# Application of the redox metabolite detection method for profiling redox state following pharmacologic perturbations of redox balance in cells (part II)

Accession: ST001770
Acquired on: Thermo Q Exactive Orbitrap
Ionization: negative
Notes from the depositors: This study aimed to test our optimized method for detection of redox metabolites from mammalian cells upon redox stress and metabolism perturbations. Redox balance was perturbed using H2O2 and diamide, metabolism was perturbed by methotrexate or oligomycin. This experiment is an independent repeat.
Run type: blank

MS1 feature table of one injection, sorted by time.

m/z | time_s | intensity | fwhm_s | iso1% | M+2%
228.941 | 813 | 1.9e4 | 15 | - | -
236.922 | 813 | 1.8e4 | 25 | - | -
472.843 | 813 | 1.7e4 | 13 | - | -
314.906 | 813 | 1.3e4 | 24 | - | -
242.176 | 814 | 1.5e4 | 18 | - | -
174.966 | 815 | 2.6e4 | 28 | - | -
227.129 | 815 | 2.5e4 | 17 | - | -
294.868 | 815 | 2.2e4 | 15 | - | -
93.019 | 815 | 2.1e4 | 85 | - | -
238.109 | 815 | 1.6e4 | 68 | - | -
123.045 | 815 | 1.6e4 | 13 | - | -
232.900 | 815 | 1.4e4 | 12 | - | -
186.115 | 817 | 2.0e4 | 18 | - | -
111.020 | 817 | 1.8e4 | 9 | - | -
211.145 | 817 | 1.8e4 | 11 | - | -
112.040 | 817 | 1.7e4 | 15 | - | -
116.035 | 817 | 1.5e4 | 15 | - | -
133.066 | 819 | 2.5e4 | 46 | - | -
143.035 | 819 | 2.5e4 | 22 | - | -
117.056 | 819 | 2.5e4 | 72 | - | -
288.895 | 819 | 2.4e4 | 14 | - | -
163.040 | 819 | 1.8e4 | 35 | - | -
167.108 | 819 | 1.5e4 | 9 | - | -
165.056 | 819 | 1.4e4 | 13 | - | -
125.061 | 821 | 2.3e4 | 57 | - | -
255.919 | 821 | 2.3e4 | 15 | - | -
490.875 | 821 | 2.2e4 | 36 | - | -
296.883 | 821 | 1.7e4 | 8 | - | -
346.878 | 821 | 1.7e4 | 27 | - | -
241.181 | 821 | 1.6e4 | 7 | - | -
242.914 | 821 | 1.4e4 | 7 | - | -
196.929 | 824 | 2.9e4 | 81 | - | -
180.990 | 824 | 1.8e4 | 44 | - | -
252.899 | 824 | 1.6e4 | 9 | - | -
304.901 | 824 | 1.6e4 | 7 | - | -
336.881 | 824 | 1.5e4 | 9 | - | -
358.857 | 824 | 1.4e4 | 12 | - | -
270.909 | 824 | 1.3e4 | 15 | - | -
86.025 | 826 | 1.6e4 | 9 | - | -
145.087 | 828 | 2.2e4 | 39 | - | -
336.868 | 828 | 1.8e4 | 12 | - | -
334.873 | 828 | 1.5e4 | 4 | - | -
191.108 | 828 | 1.4e4 | 9 | - | -
328.888 | 830 | 2.4e4 | 44 | - | -
194.947 | 830 | 2.4e4 | 24 | - | -
135.030 | 830 | 1.9e4 | 18 | - | -
103.999 | 830 | 1.9e4 | 31 | - | -
459.328 | 830 | 1.7e4 | 9 | - | -
290.884 | 830 | 1.6e4 | 7 | - | -
191.129 | 830 | 1.6e4 | 13 | - | -
242.914 | 830 | 1.6e4 | 11 | - | -
170.082 | 830 | 1.6e4 | 20 | - | -
307.213 | 830 | 1.4e4 | 9 | - | -
183.139 | 830 | 1.4e4 | 11 | - | -
462.995 | 830 | 1.3e4 | 15 | - | -
198.918 | 832 | 3.2e4 | 114 | - | -
173.970 | 832 | 2.2e4 | 15 | - | -
430.874 | 832 | 2.1e4 | 46 | - | -
228.940 | 832 | 2.0e4 | 10 | - | -
133.014 | 832 | 1.6e4 | 18 | - | -
358.889 | 832 | 1.6e4 | 19 | - | -
251.148 | 832 | 1.5e4 | 12 | - | -
310.877 | 832 | 1.5e4 | 20 | - | -
197.097 | 832 | 1.3e4 | 20 | - | -
111.045 | 834 | 2.7e4 | 120 | - | -
408.892 | 834 | 2.5e4 | 11 | - | -
178.976 | 834 | 2.3e4 | 11 | - | -
394.865 | 834 | 2.2e4 | 7 | - | -
416.835 | 834 | 2.0e4 | 24 | - | -
74.033 | 834 | 1.8e4 | 13 | - | -
334.896 | 834 | 1.7e4 | 13 | - | -
412.863 | 834 | 1.6e4 | 7 | - | -
234.872 | 834 | 1.4e4 | 10 | - | -
139.077 | 837 | 2.4e4 | 37 | - | -
478.808 | 837 | 1.9e4 | 4 | - | -
432.864 | 837 | 1.9e4 | 7 | - | -
236.106 | 837 | 1.8e4 | 9 | - | -
307.996 | 837 | 1.7e4 | 4 | - | -
258.897 | 837 | 1.7e4 | 6 | - | -
197.082 | 837 | 1.5e4 | 11 | - | -
332.896 | 837 | 1.4e4 | 9 | - | -
318.883 | 839 | 2.2e4 | 9 | - | -
92.026 | 839 | 2.1e4 | 9 | - | -
149.061 | 839 | 2.0e4 | 94 | - | -
211.145 | 839 | 1.9e4 | 20 | - | -
111.020 | 839 | 1.7e4 | 26 | - | -
76.991 | 839 | 1.7e4 | 18 | - | -
237.871 | 839 | 1.7e4 | 15 | - | -
370.857 | 839 | 1.5e4 | 9 | - | -
288.907 | 839 | 1.4e4 | 12 | - | -
112.040 | 839 | 1.4e4 | 13 | - | -
316.894 | 841 | 2.2e4 | 5 | - | -
167.108 | 841 | 1.8e4 | 18 | - | -
270.910 | 841 | 1.3e4 | 7 | - | -
254.944 | 843 | 1.6e4 | 7 | - | -
72.993 | 843 | 1.6e4 | 20 | - | -
231.176 | 843 | 1.4e4 | 31 | - | -
372.884 | 843 | 1.3e4 | 15 | - | -
236.174 | 845 | 2.1e4 | 10 | - | -
167.072 | 845 | 1.7e4 | 15 | - | -
114.935 | 845 | 1.5e4 | 9 | - | -
272.942 | 845 | 1.4e4 | 20 | - | -
288.071 | 845 | 1.3e4 | 22 | - | -
221.182 | 848 | 2.5e4 | 22 | - | -
207.103 | 848 | 2.5e4 | 20 | - | -
212.975 | 848 | 2.1e4 | 33 | - | -
180.990 | 848 | 2.1e4 | 22 | - | -
450.861 | 848 | 2.1e4 | 29 | - | -
238.910 | 848 | 2.0e4 | 7 | - | -
276.927 | 848 | 1.9e4 | 7 | - | -
197.155 | 848 | 1.8e4 | 9 | - | -
131.926 | 848 | 1.7e4 | 20 | - | -
436.833 | 848 | 1.7e4 | 28 | - | -
220.944 | 848 | 1.6e4 | 16 | - | -
125.061 | 850 | 2.2e4 | 18 | - | -
350.851 | 850 | 1.6e4 | 5 | - | -
242.176 | 850 | 1.5e4 | 9 | - | -
340.204 | 850 | 1.4e4 | 7 | - | -
432.864 | 852 | 2.2e4 | 8 | - | -
412.864 | 852 | 1.6e4 | 8 | - | -
96.977 | 854 | 2.6e4 | 37 | - | -
227.129 | 854 | 2.1e4 | 7 | - | -
180.952 | 854 | 2.1e4 | 35 | - | -
93.001 | 854 | 2.0e4 | 39 | - | -
114.020 | 854 | 1.8e4 | 9 | - | -
434.852 | 854 | 1.7e4 | 11 | - | -
181.087 | 854 | 1.7e4 | 13 | - | -
332.896 | 854 | 1.5e4 | 7 | - | -
338.871 | 854 | 1.3e4 | 20 | - | -
99.009 | 856 | 3.0e4 | 37 | - | -
410.882 | 856 | 2.5e4 | 34 | - | -
145.087 | 856 | 2.3e4 | 22 | - | -
103.040 | 856 | 2.3e4 | 57 | - | -
218.905 | 856 | 2.2e4 | 20 | - | -
306.922 | 856 | 2.1e4 | 9 | - | -
191.129 | 856 | 2.1e4 | 15 | - | -
167.108 | 856 | 1.7e4 | 11 | - | -
135.030 | 856 | 1.4e4 | 13 | - | -
416.835 | 858 | 1.6e4 | 33 | - | -
154.088 | 859 | 2.9e4 | 81 | - | -
130.051 | 859 | 2.3e4 | 28 | - | -
396.848 | 859 | 2.0e4 | 18 | - | -
166.041 | 859 | 2.0e4 | 13 | - | -
197.118 | 859 | 2.0e4 | 26 | - | -
494.824 | 859 | 2.0e4 | 35 | - | -
492.871 | 859 | 1.7e4 | 18 | - | -
470.815 | 859 | 1.7e4 | 7 | - | -
198.950 | 859 | 1.6e4 | 46 | - | -
149.010 | 859 | 1.6e4 | 26 | - | -
122.025 | 861 | 2.3e4 | 26 | - | -
92.025 | 861 | 1.9e4 | 11 | - | -
131.071 | 861 | 1.8e4 | 20 | - | -
456.831 | 861 | 1.6e4 | 7 | - | -
119.050 | 861 | 1.5e4 | 13 | - | -
318.884 | 861 | 1.5e4 | 14 | - | -
240.871 | 863 | 2.4e4 | 4 | - | -
131.926 | 863 | 1.7e4 | 9 | - | -
192.103 | 863 | 1.4e4 | 9 | - | -
247.170 | 865 | 1.5e4 | 18 | - | -
212.951 | 867 | 3.0e4 | 153 | - | -
111.009 | 867 | 2.7e4 | 57 | - | -
186.115 | 867 | 2.2e4 | 28 | - | -
355.188 | 867 | 2.2e4 | 5 | - | -
105.056 | 867 | 2.1e4 | 55 | - | -
213.067 | 867 | 1.9e4 | 18 | - | -
110.025 | 867 | 1.9e4 | 22 | - | -
137.941 | 867 | 1.8e4 | 53 | - | -
296.883 | 867 | 1.7e4 | 7 | - | -
432.863 | 867 | 1.7e4 | 15 | - | -
167.072 | 867 | 1.6e4 | 9 | - | -
72.993 | 867 | 1.6e4 | 11 | - | -
96.009 | 867 | 1.5e4 | 11 | - | -
190.919 | 867 | 1.5e4 | 9 | - | -
300.929 | 867 | 1.5e4 | 9 | - | -
176.936 | 869 | 2.4e4 | 173 | - | -
151.077 | 869 | 2.3e4 | 24 | - | -
114.020 | 869 | 2.1e4 | 9 | - | -
169.135 | 869 | 1.7e4 | 35 | - | -
239.129 | 869 | 1.5e4 | 18 | - | -
270.909 | 872 | 2.1e4 | 23 | - | -
210.918 | 872 | 2.1e4 | 24 | - | -
316.894 | 872 | 1.7e4 | 22 | - | -
170.082 | 872 | 1.6e4 | 13 | - | -
298.890 | 872 | 1.6e4 | 54 | - | -
212.906 | 872 | 1.5e4 | 18 | - | -
123.009 | 872 | 1.5e4 | 13 | - | -
412.863 | 872 | 1.4e4 | 28 | - | -
236.934 | 874 | 2.7e4 | 12 | - | -
133.066 | 874 | 2.3e4 | 39 | - | -
236.922 | 874 | 2.2e4 | 18 | - | -
181.014 | 874 | 1.7e4 | 15 | - | -
300.885 | 874 | 1.6e4 | 9 | - | -
498.808 | 874 | 1.5e4 | 13 | - | -
125.024 | 876 | 2.1e4 | 26 | - | -
109.041 | 876 | 2.1e4 | 11 | - | -
76.982 | 876 | 1.9e4 | 13 | - | -
436.838 | 876 | 1.9e4 | 11 | - | -
178.976 | 876 | 1.8e4 | 20 | - | -
231.175 | 876 | 1.6e4 | 18 | - | -
307.213 | 876 | 1.6e4 | 20 | - | -
207.103 | 876 | 1.5e4 | 11 | - | -
390.844 | 876 | 1.4e4 | 15 | - | -
412.826 | 876 | 1.3e4 | 9 | - | -
416.847 | 877 | 1.3e4 | 12 | - | -
356.880 | 878 | 2.1e4 | 9 | - | -
429.034 | 878 | 2.1e4 | 42 | - | -
198.924 | 878 | 1.9e4 | 33 | - | -
197.119 | 878 | 1.8e4 | 33 | - | -
334.906 | 878 | 1.6e4 | 23 | - | -
86.025 | 878 | 1.6e4 | 9 | - | -
103.040 | 880 | 3.1e4 | 110 | - | -
85.004 | 880 | 2.2e4 | 20 | - | -
358.856 | 880 | 2.2e4 | 4 | - | -
114.934 | 880 | 2.1e4 | 35 | - | -
173.970 | 880 | 1.9e4 | 15 | - | -
474.837 | 880 | 1.7e4 | 8 | - | -
299.045 | 880 | 1.6e4 | 13 | - | -
348.875 | 880 | 1.5e4 | 7 | - | -
204.913 | 880 | 1.4e4 | 22 | - | -
113.036 | 880 | 1.4e4 | 9 | - | -
296.883 | 880 | 1.4e4 | 9 | - | -
265.164 | 883 | 2.7e4 | 23 | - | -
231.006 | 883 | 2.1e4 | 14 | - | -
414.857 | 883 | 2.0e4 | 9 | - | -
112.040 | 883 | 2.0e4 | 9 | - | -
123.045 | 883 | 1.8e4 | 22 | - | -
336.867 | 883 | 1.6e4 | 13 | - | -
238.109 | 883 | 1.4e4 | 20 | - | -
160.965 | 885 | 2.4e4 | 59 | - | -
194.947 | 885 | 2.4e4 | 59 | - | -
117.056 | 885 | 2.1e4 | 39 | - | -
116.035 | 885 | 2.1e4 | 26 | - | -
270.909 | 885 | 2.0e4 | 7 | - | -
238.898 | 885 | 1.7e4 | 9 | - | -
274.906 | 885 | 1.4e4 | 15 | - | -
116.960 | 887 | 2.0e4 | 24 | - | -
458.816 | 887 | 1.7e4 | 12 | - | -
434.852 | 887 | 1.7e4 | 15 | - | -
346.846 | 887 | 1.5e4 | 12 | - | -
307.213 | 887 | 1.5e4 | 13 | - | -
318.884 | 887 | 1.5e4 | 11 | - | -
110.025 | 889 | 2.5e4 | 53 | - | -
182.964 | 889 | 2.4e4 | 103 | - | -
211.145 | 889 | 2.0e4 | 50 | - | -
229.145 | 889 | 1.9e4 | 22 | - | -
236.174 | 889 | 1.9e4 | 27 | - | -
418.834 | 889 | 1.9e4 | 4 | - | -
180.990 | 889 | 1.8e4 | 20 | - | -
300.885 | 889 | 1.5e4 | 9 | - | -
166.051 | 891 | 2.4e4 | 140 | - | -
125.061 | 891 | 2.4e4 | 46 | - | -
148.962 | 891 | 2.2e4 | 31 | - | -
316.907 | 891 | 1.7e4 | 101 | - | -
372.067 | 891 | 1.6e4 | 15 | - | -
252.899 | 891 | 1.5e4 | 14 | - | -
360.896 | 891 | 1.5e4 | 11 | - | -
462.995 | 891 | 1.5e4 | 15 | - | -
358.888 | 891 | 1.3e4 | 14 | - | -
330.877 | 894 | 2.1e4 | 7 | - | -
169.135 | 894 | 1.8e4 | 22 | - | -
238.911 | 894 | 1.7e4 | 17 | - | -
188.955 | 894 | 1.6e4 | 22 | - | -
258.948 | 896 | 2.3e4 | 8 | - | -
310.890 | 896 | 2.0e4 | 7 | - | -
166.041 | 896 | 2.0e4 | 33 | - | -
151.077 | 896 | 1.9e4 | 9 | - | -
227.129 | 896 | 1.8e4 | 8 | - | -
137.987 | 896 | 1.8e4 | 42 | - | -
167.108 | 896 | 1.8e4 | 44 | - | -
240.950 | 896 | 1.4e4 | 13 | - | -
280.906 | 896 | 1.4e4 | 11 | - | -
117.056 | 898 | 2.5e4 | 53 | - | -
302.906 | 898 | 2.4e4 | 10 | - | -
111.020 | 898 | 2.2e4 | 18 | - | -
130.051 | 898 | 2.1e4 | 15 | - | -
97.030 | 898 | 2.0e4 | 13 | - | -
336.882 | 898 | 1.9e4 | 14 | - | -
212.907 | 898 | 1.7e4 | 15 | - | -
286.013 | 898 | 1.7e4 | 9 | - | -
114.020 | 898 | 1.5e4 | 18 | - | -
372.846 | 898 | 1.5e4 | 13 | - | -
320.891 | 898 | 1.3e4 | 9 | - | -
174.966 | 900 | 2.6e4 | 138 | - | -
93.001 | 900 | 2.2e4 | 79 | - | -
122.025 | 900 | 2.0e4 | 44 | - | -
334.906 | 900 | 1.8e4 | 34 | - | -
372.883 | 900 | 1.7e4 | 5 | - | -
172.106 | 900 | 1.6e4 | 15 | - | -
236.934 | 902 | 3.1e4 | 8 | - | -
137.941 | 902 | 1.9e4 | 26 | - | -
298.047 | 902 | 1.7e4 | 11 | - | -
134.895 | 902 | 1.5e4 | 15 | - | -
328.879 | 902 | 1.5e4 | 9 | - | -
96.977 | 905 | 2.7e4 | 53 | - | -
213.150 | 905 | 2.5e4 | 105 | - | -
180.952 | 905 | 1.9e4 | 39 | - | -
450.861 | 905 | 1.8e4 | 7 | - | -
187.061 | 905 | 1.7e4 | 15 | - | -
156.968 | 905 | 1.4e4 | 15 | - | -
270.893 | 905 | 1.4e4 | 9 | - | -
123.045 | 907 | 1.9e4 | 18 | - | -
139.077 | 907 | 1.8e4 | 53 | - | -
336.881 | 909 | 2.4e4 | 14 | - | -
336.868 | 909 | 2.1e4 | 16 | - | -
390.844 | 909 | 2.0e4 | 7 | - | -
85.004 | 909 | 1.9e4 | 22 | - | -
227.129 | 909 | 1.9e4 | 10 | - | -
213.067 | 909 | 1.7e4 | 50 | - | -
125.024 | 909 | 1.6e4 | 9 | - | -
178.096 | 909 | 1.5e4 | 15 | - | -
112.040 | 909 | 1.4e4 | 9 | - | -
105.056 | 911 | 2.3e4 | 39 | - | -
116.960 | 911 | 1.8e4 | 9 | - | -
280.906 | 911 | 1.6e4 | 7 | - | -
396.847 | 911 | 1.3e4 | 4 | - | -
490.875 | 913 | 2.3e4 | 8 | - | -
131.071 | 913 | 2.1e4 | 46 | - | -
92.025 | 913 | 1.6e4 | 9 | - | -
342.873 | 913 | 1.6e4 | 9 | - | -
163.040 | 913 | 1.6e4 | 13 | - | -
173.082 | 915 | 2.8e4 | 92 | - | -
231.176 | 915 | 1.9e4 | 11 | - | -
148.962 | 915 | 1.8e4 | 11 | - | -
72.993 | 915 | 1.8e4 | 18 | - | -
167.058 | 915 | 1.7e4 | 18 | - | -
213.077 | 915 | 1.7e4 | 9 | - | -
456.826 | 915 | 1.7e4 | 13 | - | -
316.887 | 915 | 1.6e4 | 15 | - | -
344.919 | 915 | 1.6e4 | 9 | - | -
338.870 | 915 | 1.5e4 | 13 | - | -
236.105 | 915 | 1.5e4 | 11 | - | -
124.040 | 915 | 1.5e4 | 13 | - | -
206.938 | 915 | 1.3e4 | 11 | - | -
207.103 | 918 | 2.1e4 | 26 | - | -
169.135 | 918 | 1.9e4 | 28 | - | -
247.170 | 918 | 1.8e4 | 53 | - | -
105.046 | 918 | 1.7e4 | 9 | - | -
492.872 | 918 | 1.6e4 | 46 | - | -
197.155 | 918 | 1.5e4 | 24 | - | -
412.863 | 918 | 1.5e4 | 13 | - | -
242.176 | 918 | 1.4e4 | 18 | - | -
168.050 | 918 | 1.4e4 | 11 | - | -
143.035 | 920 | 2.6e4 | 13 | - | -
197.119 | 920 | 2.1e4 | 24 | - | -
231.006 | 920 | 1.9e4 | 9 | - | -
256.891 | 920 | 1.8e4 | 9 | - | -
109.041 | 920 | 1.8e4 | 15 | - | -
151.077 | 920 | 1.6e4 | 22 | - | -
254.876 | 920 | 1.4e4 | 11 | - | -
334.898 | 922 | 2.7e4 | 10 | - | -
180.990 | 922 | 2.2e4 | 35 | - | -
276.908 | 922 | 1.6e4 | 7 | - | -
456.823 | 922 | 1.6e4 | 9 | - | -
252.899 | 922 | 1.5e4 | 7 | - | -
178.976 | 924 | 2.8e4 | 68 | - | -
218.905 | 924 | 2.7e4 | 79 | - | -
166.041 | 924 | 2.6e4 | 9 | - | -
256.915 | 924 | 2.1e4 | 6 | - | -
238.911 | 924 | 1.7e4 | 17 | - | -
236.125 | 924 | 1.6e4 | 11 | - | -
432.864 | 926 | 2.1e4 | 6 | - | -
416.847 | 926 | 1.9e4 | 13 | - | -
580.260 | 926 | 1.8e4 | 33 | - | -
236.922 | 926 | 1.8e4 | 9 | - | -
88.040 | 926 | 1.6e4 | 22 | - | -
207.139 | 929 | 2.2e4 | 18 | - | -
330.877 | 929 | 2.1e4 | 12 | - | -
410.885 | 929 | 1.8e4 | 18 | - | -
298.047 | 929 | 1.8e4 | 26 | - | -
150.951 | 929 | 1.8e4 | 11 | - | -
260.892 | 929 | 1.7e4 | 18 | - | -
167.108 | 929 | 1.6e4 | 9 | - | -
163.040 | 929 | 1.6e4 | 11 | - | -
296.883 | 929 | 1.6e4 | 11 | - | -
340.204 | 929 | 1.5e4 | 14 | - | -
239.129 | 929 | 1.4e4 | 23 | - | -
239.202 | 929 | 1.3e4 | 9 | - | -
370.857 | 930 | 1.6e4 | 11 | - | -
270.910 | 931 | 1.9e4 | 12 | - | -
119.035 | 931 | 1.8e4 | 9 | - | -
151.077 | 931 | 1.8e4 | 9 | - | -
462.995 | 931 | 1.6e4 | 24 | - | -
125.025 | 931 | 1.6e4 | 11 | - | -
302.906 | 932 | 2.1e4 | 35 | - | -
213.150 | 933 | 2.4e4 | 31 | - | -
141.056 | 933 | 2.3e4 | 112 | - | -
116.035 | 933 | 1.9e4 | 22 | - | -
92.026 | 933 | 1.8e4 | 20 | - | -
231.176 | 933 | 1.7e4 | 4 | - | -
230.917 | 933 | 1.7e4 | 14 | - | -
181.087 | 933 | 1.6e4 | 15 | - | -
96.977 | 935 | 2.4e4 | 22 | - | -
107.934 | 935 | 2.4e4 | 39 | - | -
172.958 | 935 | 1.8e4 | 20 | - | -
112.040 | 935 | 1.7e4 | 28 | - | -
336.906 | 935 | 1.5e4 | 26 | - | -
394.865 | 937 | 2.9e4 | 11 | - | -
374.879 | 937 | 2.6e4 | 6 | - | -
314.899 | 937 | 2.3e4 | 7 | - | -
166.958 | 937 | 2.2e4 | 70 | - | -
